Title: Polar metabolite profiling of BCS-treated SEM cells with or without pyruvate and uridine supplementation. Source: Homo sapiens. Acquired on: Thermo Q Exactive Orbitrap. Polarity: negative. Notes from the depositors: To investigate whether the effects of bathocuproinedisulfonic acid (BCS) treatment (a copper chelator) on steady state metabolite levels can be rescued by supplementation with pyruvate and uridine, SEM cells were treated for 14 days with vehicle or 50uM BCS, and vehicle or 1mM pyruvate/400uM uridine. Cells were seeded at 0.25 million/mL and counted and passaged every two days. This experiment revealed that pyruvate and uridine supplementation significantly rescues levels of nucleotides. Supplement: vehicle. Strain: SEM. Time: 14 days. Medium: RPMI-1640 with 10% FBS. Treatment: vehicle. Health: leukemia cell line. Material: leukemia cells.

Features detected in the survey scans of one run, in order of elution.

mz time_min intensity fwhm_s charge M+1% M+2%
263.973 5.30 1.0e6 6 - - -
399.960 5.37 8.9e5 6 - - -
259.949 5.44 5.0e5 7 - - -
263.974 5.50 1.2e6 9 - - -
273.966 5.50 8.4e5 4 - - -
303.957 5.51 7.8e5 16 - - -
189.979 5.52 1.2e6 7 - - -
275.013 5.52 1.1e6 7 - - -
141.985 5.52 1.0e6 9 - - -
243.989 5.52 9.9e5 22 - - -
260.969 5.54 1.2e6 10 - - -
246.985 5.56 9.4e5 15 - - -
307.128 5.57 1.2e6 23 - - -
241.974 5.57 1.1e6 14 - - -
260.013 5.59 9.0e5 20 - - -
310.976 5.59 8.5e5 4 - - -
154.996 5.64 1.2e6 6 - - -
188.984 5.64 1.0e6 4 - - -
399.960 5.64 8.6e5 7 - - -
151.993 5.67 9.6e5 6 - - -
170.019 5.67 9.1e5 6 - - -
126.986 5.67 9.0e5 9 - - -
246.019 5.69 4.2e5 56 - - -
593.981 5.71 3.3e5 17 - - -
288.917 5.72 4.4e5 10 - - -
416.947 5.72 4.1e5 4 - - -
125.047 5.72 3.9e5 10 - - -
625.951 5.72 3.8e5 20 - - -
396.174 5.72 2.3e5 6 - - -
278.012 5.72 2.2e5 6 - - -
261.010 5.72 2.0e5 8 - - -
283.264 5.74 1.1e6 77 - - -
122.025 5.74 6.2e5 15 - - -
394.764 5.74 5.6e5 4 - - -
165.997 5.74 5.5e5 24 - - -
123.009 5.74 3.6e5 40 - - -
165.019 5.74 2.8e5 12 - - -
154.047 5.74 1.7e5 10 - - -
122.007 5.74 1.6e5 24 - - -
350.004 5.74 1.3e5 24 - - -
348.996 5.76 2.9e5 14 - - -
249.150 5.76 1.5e5 5 - - -
75.009 5.76 7.1e5 24 - - -
154.996 5.76 5.1e5 4 - - -
169.000 5.76 3.7e5 21 - - -
171.103 5.76 3.4e5 143 - - -
110.025 5.76 2.2e5 144 - - -
165.993 5.76 1.7e5 10 - - -
241.217 5.76 1.3e5 27 - - -
171.139 5.79 6.0e5 146 - - -
286.919 5.79 5.4e5 47 - - -
166.054 5.79 4.1e5 24 - - -
325.185 5.79 3.1e5 33 - - -
814.922 5.79 2.8e5 10 - - -
197.996 5.79 2.3e5 10 - - -
84.332 5.79 2.2e5 6 - - -
198.986 5.79 2.0e5 42 - - -
281.248 5.79 1.8e5 39 - - -
114.019 5.79 1.8e5 39 - - -
136.994 5.79 1.5e5 7 - - -
231.012 5.79 1.1e5 9 - - -
247.026 5.79 1.0e5 7 - - -
273.999 5.81 9.4e5 25 - - -
168.008 5.81 5.9e5 22 - - -
352.015 5.81 4.5e5 70 - - -
151.040 5.81 2.6e5 31 - - -
226.018 5.81 2.1e5 6 - - -
297.047 5.81 1.7e5 16 - - -
156.996 5.81 1.2e5 9 - - -
242.176 5.81 1.2e5 12 - - -
322.981 5.81 1.0e5 10 - - -
269.212 5.83 7.1e4 12 - - -
87.009 5.84 4.4e5 9 - - -
460.900 5.84 1.5e5 21 - - -
257.873 5.84 1.5e5 6 - - -
339.200 5.84 1.3e5 21 - - -
394.744 5.84 1.1e5 6 - - -
626.956 5.84 1.0e5 9 - - -
288.041 5.84 1.0e5 6 - - -
257.239 5.84 6.9e4 9 - - -
277.021 5.86 7.5e4 10 - - -
121.029 5.86 9.5e5 65 - - -
220.179 5.86 4.5e5 17 - - -
144.030 5.86 2.9e5 34 - - -
157.087 5.86 2.5e5 82 - - -
84.332 5.86 2.5e5 6 - - -
261.149 5.86 1.5e5 7 - - -
209.003 5.86 9.8e4 7 - - -
235.170 5.86 8.2e4 7 - - -
213.186 5.86 7.2e4 6 - - -
394.987 5.89 7.2e5 15 - - -
199.170 5.89 5.1e5 146 - - -
293.176 5.89 4.7e5 83 - - -
584.976 5.89 2.4e5 20 - - -
124.018 5.89 1.8e5 7 - - -
135.971 5.89 1.7e5 77 - - -
372.971 5.89 1.6e5 15 - - -
157.051 5.89 1.4e5 4 - - -
291.008 5.89 1.3e5 6 - - -
239.060 5.89 1.2e5 12 - - -
187.098 5.89 1.2e5 9 - - -
111.994 5.89 1.1e5 9 - - -
293.997 5.89 9.9e4 7 - - -
127.076 5.89 9.1e4 7 - - -
230.019 5.89 7.7e4 10 - - -
248.002 5.89 7.1e4 4 - - -
277.944 5.89 7.0e4 6 - - -
426.937 5.91 3.8e5 25 - - -
321.000 5.91 2.4e5 25 - - -
395.050 5.91 1.4e5 9 - - -
395.157 5.91 1.2e5 6 - - -
223.028 5.91 1.2e5 7 - - -
297.153 5.91 1.1e5 10 - - -
349.014 5.91 7.5e4 11 - - -
389.017 5.91 6.5e4 7 - - -
84.332 5.94 2.1e5 4 - - -
103.040 5.94 1.4e5 21 - - -
185.112 5.94 1.0e5 13 - - -
84.444 5.94 9.4e4 10 - - -
198.060 5.94 8.1e4 16 - - -
372.956 5.94 7.2e4 16 - - -
608.975 5.96 1.2e5 21 - - -
194.991 5.96 1.6e5 6 - - -
141.019 5.96 1.2e5 12 - - -
261.061 5.96 9.8e4 12 - - -
371.066 5.96 9.5e4 5 - - -
139.010 5.96 8.5e4 6 - - -
265.148 5.96 8.4e4 21 - - -
278.983 5.96 8.1e4 7 - - -
287.923 5.96 7.5e4 12 - - -
291.160 5.96 7.0e4 6 - - -
472.943 5.96 6.8e4 6 - - -
71.014 5.99 5.9e5 12 - - -
199.022 5.99 1.7e5 31 - - -
422.003 5.99 1.5e5 10 - - -
222.982 5.99 1.5e5 6 - - -
197.979 5.99 1.2e5 9 - - -
405.048 5.99 8.1e4 9 - - -
167.988 5.99 8.0e4 6 - - -
169.016 5.99 7.1e4 6 - - -
347.042 5.99 6.2e4 6 - - -
564.022 6.01 1.3e5 19 - - -
275.038 6.01 1.3e5 37 - - -
558.024 6.01 6.2e4 34 - - -
100.012 6.01 2.1e5 27 - - -
321.046 6.01 2.1e5 27 - - -
108.003 6.01 2.0e5 39 - - -
509.033 6.01 1.7e5 20 - - -
158.127 6.01 1.3e5 137 - - -
185.082 6.01 1.2e5 130 - - -
415.009 6.01 1.2e5 24 - - -
400.033 6.01 1.1e5 7 - - -
95.014 6.01 8.1e4 6 - - -
116.035 6.01 7.9e4 10 - - -
367.990 6.01 6.9e4 16 - - -
402.060 6.01 6.1e4 18 - - -
274.988 6.03 7.3e4 18 - - -
83.014 6.04 1.0e6 24 - - -
234.034 6.04 5.4e5 25 - - -
390.049 6.04 3.0e5 24 - - -
219.015 6.04 2.3e5 30 - - -
166.015 6.04 1.8e5 27 - - -
205.035 6.04 1.7e5 33 - - -
200.018 6.04 1.6e5 6 - - -
96.970 6.04 9.6e4 7 - - -
326.188 6.04 8.2e4 7 - - -
363.173 6.04 7.8e4 24 - - -
382.063 6.04 7.7e4 16 - - -
247.026 6.04 7.6e4 9 - - -
102.028 6.04 6.6e4 6 - - -
373.022 6.05 3.3e5 21 - - -
381.079 6.05 1.1e5 12 - - -
294.179 6.05 8.4e4 25 - - -
605.004 6.05 7.7e4 10 - - -
396.021 6.05 7.0e4 9 - - -
87.009 6.06 1.2e6 13 - - -
556.024 6.06 1.1e6 33 - - -
364.052 6.06 7.6e5 15 1 17 -
71.014 6.06 7.3e5 15 - - -
226.996 6.06 7.1e5 24 - - -
365.036 6.06 6.0e5 17 1 19 -
538.012 6.06 5.6e5 27 - - -
208.986 6.06 3.9e5 25 - - -
148.033 6.06 3.5e5 25 - - -
127.004 6.06 3.3e5 25 - - -
124.988 6.06 3.1e5 16 - - -
227.202 6.06 2.7e5 141 - - -
73.029 6.06 2.4e5 36 - - -
84.332 6.06 2.2e5 7 - - -
423.059 6.06 2.1e5 6 - - -
394.761 6.06 1.6e5 16 - - -
407.028 6.06 1.6e5 18 - - -
372.026 6.06 1.2e5 20 - - -
100.004 6.06 1.2e5 18 - - -
87.885 6.06 1.2e5 7 - - -
116.983 6.06 1.0e5 10 - - -
218.024 6.06 1.0e5 25 - - -
277.943 6.06 8.3e4 6 - - -
480.071 6.06 8.1e4 16 - - -
312.173 6.06 7.7e4 10 - - -
274.895 6.06 7.2e4 9 - - -
245.982 6.06 7.1e4 7 - - -
176.028 6.06 6.0e4 7 - - -
115.004 6.08 4.2e5 27 - - -
780.952 6.08 3.1e5 51 - - -
106.996 6.08 2.3e5 24 - - -
118.014 6.08 2.1e5 22 - - -
210.983 6.08 1.5e5 16 - - -
418.044 6.08 1.4e5 19 - - -
136.101 6.08 9.4e4 10 - - -
248.002 6.08 8.1e4 6 - - -
200.986 6.08 7.6e4 6 - - -
129.058 6.08 7.2e4 15 - - -
394.747 6.10 7.7e4 4 - - -
527.043 6.11 2.2e5 27 - - -
235.035 6.11 1.3e5 18 - - -
142.014 6.11 1.1e5 12 - - -
86.033 6.11 9.6e4 27 - - -
103.004 6.11 9.1e4 19 - - -
173.082 6.11 8.4e4 15 - - -
275.137 6.11 8.2e4 9 - - -
287.005 6.11 7.9e4 16 - - -
385.051 6.11 7.0e4 4 - - -
313.003 6.11 6.9e4 20 - - -
440.970 6.11 5.8e4 36 - - -
400.948 6.11 5.5e4 24 - - -
165.041 6.13 1.3e6 30 - - -
120.999 6.13 2.8e5 16 - - -
129.056 6.13 2.5e5 144 - - -
228.993 6.13 2.1e5 19 - - -
573.031 6.13 1.5e5 27 1 32 -
98.025 6.13 1.4e5 37 - - -
374.026 6.13 8.3e4 6 - - -
93.034 6.13 8.1e4 10 - - -
88.012 6.13 7.3e4 6 - - -
153.946 6.13 6.1e4 13 - - -
320.007 6.13 6.0e4 4 - - -
204.012 6.13 5.4e4 18 - - -
209.030 6.16 8.6e5 37 - - -
557.023 6.16 3.2e5 36 - - -
277.018 6.16 3.2e5 36 - - -
229.977 6.16 2.9e5 21 - - -
161.009 6.16 1.9e5 42 - - -
363.039 6.16 1.4e5 48 - - -
226.012 6.16 1.2e5 22 - - -
389.052 6.16 1.1e5 19 - - -
281.015 6.16 9.3e4 14 - - -
419.068 6.16 8.9e4 14 - - -
162.041 6.16 8.2e4 9 - - -
90.750 6.16 7.7e4 37 - - -
347.042 6.16 6.6e4 6 - - -
279.233 6.16 5.6e4 6 - - -
408.046 6.18 5.1e5 16 - - -
289.037 6.18 4.8e5 13 - - -
599.020 6.18 2.4e5 6 - - -
427.054 6.18 2.3e5 10 - - -
425.003 6.18 1.5e5 3 - - -
363.031 6.18 1.3e5 46 - - -
583.061 6.18 8.6e4 13 - - -
217.020 6.18 8.2e5 65 - - -
401.057 6.18 4.4e5 24 - - -
145.051 6.18 1.6e5 27 - - -
146.025 6.18 1.3e5 39 - - -
141.019 6.18 7.5e4 7 - - -
274.893 6.18 7.4e4 31 - - -
287.923 6.18 7.2e4 4 - - -
503.195 6.18 6.7e4 7 - - -
227.005 6.18 6.4e4 4 - - -
312.172 6.18 5.6e4 6 - - -
487.020 6.18 5.6e4 18 - - -
539.011 6.20 1.5e5 30 - - -
152.035 6.21 1.1e5 19 - - -
269.212 6.21 9.1e4 9 - - -
405.048 6.21 8.0e4 14 - - -
183.103 6.21 6.7e4 15 - - -
349.014 6.21 6.6e4 16 - - -
94.996 6.21 6.0e4 7 - - -
264.160 6.23 1.7e5 42 - - -
111.020 6.23 1.0e5 9 - - -
144.111 6.23 8.6e4 6 - - -
154.996 6.23 6.4e4 6 - - -
197.913 6.23 5.4e4 10 - - -
197.995 6.26 1.3e5 12 - - -
749.983 6.26 1.0e5 13 1 75 -
307.047 6.26 6.8e4 24 - - -
164.035 6.26 6.4e4 13 - - -
245.037 6.26 6.3e4 12 - - -
260.981 6.28 8.1e4 6 - - -
185.118 6.28 7.7e4 7 - - -
203.017 6.28 6.8e4 7 - - -
275.133 6.28 6.6e4 15 - - -
316.040 6.31 3.0e5 42 1 16 -
80.780 6.31 3.0e5 21 - - -
458.903 6.31 2.6e5 81 - - -
563.007 6.31 2.1e5 7 - - -
275.029 6.31 1.9e5 6 - - -
288.040 6.31 1.7e5 4 - - -
216.030 6.31 1.4e5 9 - - -
209.003 6.31 1.3e5 57 - - -
200.986 6.31 9.2e4 6 - - -
131.071 6.31 9.0e4 15 - - -
80.891 6.31 8.5e4 15 - - -
274.006 6.31 6.7e4 6 - - -
84.444 6.31 6.4e4 15 - - -
535.028 6.31 6.3e4 18 - - -
326.188 6.31 6.3e4 10 - - -
239.140 6.31 6.1e4 4 - - -
293.997 6.31 5.4e4 4 - - -
249.010 6.31 5.3e4 7 - - -
274.997 6.33 1.9e5 27 - - -
127.076 6.33 1.0e5 6 - - -
721.002 6.33 7.5e4 6 - - -
699.021 6.35 1.5e5 25 - - -
362.946 6.35 1.5e5 46 - - -
362.955 6.35 1.2e5 27 - - -
143.108 6.36 9.4e5 70 - - -
203.083 6.36 4.4e5 16 1 21 -
337.022 6.36 2.6e5 74 - - -
577.003 6.36 1.7e5 27 - - -
122.033 6.36 1.1e5 13 - - -
159.066 6.36 9.5e4 27 - - -
385.978 6.36 8.2e4 18 - - -
234.158 6.36 7.3e4 6 - - -
94.996 6.36 5.5e4 12 - - -
335.059 6.38 8.1e4 68 - - -
154.058 6.38 6.5e5 18 - - -
587.995 6.38 1.9e5 3 - - -
275.979 6.38 1.9e5 4 - - -
153.991 6.38 1.7e5 9 - - -
802.933 6.38 1.1e5 19 - - -
141.092 6.38 8.7e4 10 - - -
231.990 6.38 7.9e4 7 - - -
152.985 6.38 7.6e4 6 - - -
116.035 6.38 7.5e4 15 - - -
245.039 6.38 7.3e4 6 - - -
113.024 6.38 6.2e4 7 - - -
162.020 6.38 5.5e4 7 - - -
254.015 6.41 8.5e5 56 - - -
84.332 6.41 1.1e5 9 - - -
574.082 6.41 8.7e4 9 - - -
232.007 6.41 7.0e4 6 - - -
122.006 6.41 6.7e4 15 - - -
518.016 6.41 5.4e4 19 - - -
561.987 6.43 1.1e5 19 - - -
275.043 6.43 9.8e4 37 - - -
244.987 6.43 5.5e4 6 - - -
87.009 6.43 7.2e5 27 - - -
748.981 6.43 3.5e5 33 - - -
148.044 6.43 3.2e5 19 - - -
187.022 6.43 2.9e5 49 - - -
118.030 6.43 7.1e4 7 - - -
363.178 6.43 6.8e4 13 - - -
129.030 6.43 6.6e4 27 - - -
247.026 6.43 6.5e4 15 - - -
426.992 6.43 6.3e4 7 - - -
288.033 6.43 6.1e4 13 - - -
362.814 6.43 6.0e4 6 - - -
770.962 6.46 1.2e5 41 - - -
207.015 6.46 6.3e4 6 - - -
277.144 6.48 1.4e5 6 - - -
276.987 6.48 9.9e5 3 - - -
260.992 6.48 9.7e5 4 1 20 11
350.976 6.48 8.2e5 3 1 20 -
273.976 6.48 8.0e5 3 - - -
275.979 6.48 6.9e5 3 - - -
812.923 6.48 6.7e5 6 - - -
303.974 6.48 6.4e5 4 - - -
122.991 6.48 5.1e5 6 - - -
261.981 6.48 3.8e5 3 - - -
398.958 6.48 3.6e5 3 - - -
98.743 6.48 3.5e5 6 - - -
231.989 6.48 3.3e5 5 - - -
151.981 6.48 3.1e5 6 - - -
232.974 6.48 3.0e5 6 - - -
152.985 6.48 2.3e5 4 - - -
227.005 6.48 2.2e5 4 - - -
584.977 6.48 2.1e5 3 - - -
395.182 6.48 1.9e5 5 - - -
170.995 6.48 1.6e5 6 - - -
144.111 6.48 1.2e5 107 - - -
372.958 6.48 9.4e4 6 - - -
231.012 6.48 7.8e4 5 - - -
302.052 6.48 7.2e4 4 - - -
213.150 6.48 6.7e4 15 - - -
153.946 6.48 6.2e4 6 - - -
131.071 6.51 8.6e4 36 - - -
339.008 6.51 7.0e4 9 - - -
220.007 6.51 5.8e4 22 - - -
459.904 6.51 5.4e4 21 - - -
115.040 6.53 3.5e5 146 - - -
338.015 6.53 3.0e5 60 - - -
80.780 6.53 2.0e5 11 - - -
394.757 6.53 8.6e4 6 - - -
183.987 6.53 5.5e4 12 - - -
353.007 6.56 2.7e5 66 1 23 -
116.983 6.56 9.6e4 13 - - -
183.103 6.56 9.2e4 23 - - -
303.045 6.56 7.2e4 28 - - -
291.160 6.56 6.3e4 28 - - -
553.003 6.58 9.4e5 39 1 27 -
